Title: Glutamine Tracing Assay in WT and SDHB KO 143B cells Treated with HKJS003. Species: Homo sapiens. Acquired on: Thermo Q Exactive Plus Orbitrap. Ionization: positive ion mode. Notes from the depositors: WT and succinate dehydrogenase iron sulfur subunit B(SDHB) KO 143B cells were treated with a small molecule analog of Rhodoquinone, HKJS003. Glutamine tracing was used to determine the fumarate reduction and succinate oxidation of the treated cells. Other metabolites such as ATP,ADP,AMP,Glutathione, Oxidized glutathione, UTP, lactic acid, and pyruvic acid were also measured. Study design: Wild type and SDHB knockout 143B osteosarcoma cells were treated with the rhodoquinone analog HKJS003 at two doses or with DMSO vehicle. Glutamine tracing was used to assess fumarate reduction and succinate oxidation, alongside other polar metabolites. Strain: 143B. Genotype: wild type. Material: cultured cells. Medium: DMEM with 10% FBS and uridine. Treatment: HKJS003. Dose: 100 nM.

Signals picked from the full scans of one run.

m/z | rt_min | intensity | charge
74.097 | 0.05 | 7.7e6 | -
104.107 | 0.27 | 2.1e6 | 1
74.097 | 0.32 | 6.6e6 | -
171.113 | 0.32 | 1.1e6 | -
88.076 | 0.46 | 2.9e6 | -
74.097 | 0.49 | 6.6e6 | -
114.067 | 0.58 | 6.4e5 | -
104.107 | 0.68 | 7.9e5 | -
104.107 | 0.90 | 7.5e5 | -
74.097 | 0.92 | 7.4e6 | 1
88.076 | 0.92 | 3.0e6 | -
83.061 | 1.00 | 5.4e5 | -
113.108 | 1.02 | 6.5e5 | -
171.113 | 1.09 | 1.3e6 | -
104.107 | 1.09 | 1.0e6 | -
114.067 | 1.12 | 6.3e5 | -
157.170 | 1.27 | 2.3e6 | -
74.097 | 1.36 | 6.9e6 | 1
118.087 | 1.36 | 6.1e6 | -
88.076 | 1.36 | 3.1e6 | -
104.107 | 1.36 | 1.6e6 | 1
114.067 | 1.41 | 6.2e5 | -
114.067 | 1.48 | 5.9e5 | -
158.154 | 1.51 | 3.0e6 | -
171.113 | 1.51 | 1.2e6 | -
74.097 | 1.56 | 6.5e6 | -
114.067 | 1.65 | 6.0e5 | -
158.154 | 1.80 | 3.1e6 | -
74.097 | 1.85 | 5.6e6 | -
339.289 | 1.87 | 1.3e6 | 1
385.274 | 1.87 | 5.4e5 | 1
708.512 | 1.95 | 5.7e5 | 1
750.543 | 1.95 | 5.5e5 | 1
663.454 | 1.97 | 7.7e5 | 1
724.528 | 1.97 | 6.8e5 | 1
680.481 | 1.97 | 6.0e5 | 1
768.554 | 1.97 | 5.4e5 | 1
391.284 | 1.99 | 5.4e6 | 1
436.342 | 1.99 | 2.0e6 | 1
149.023 | 1.99 | 2.0e6 | 1
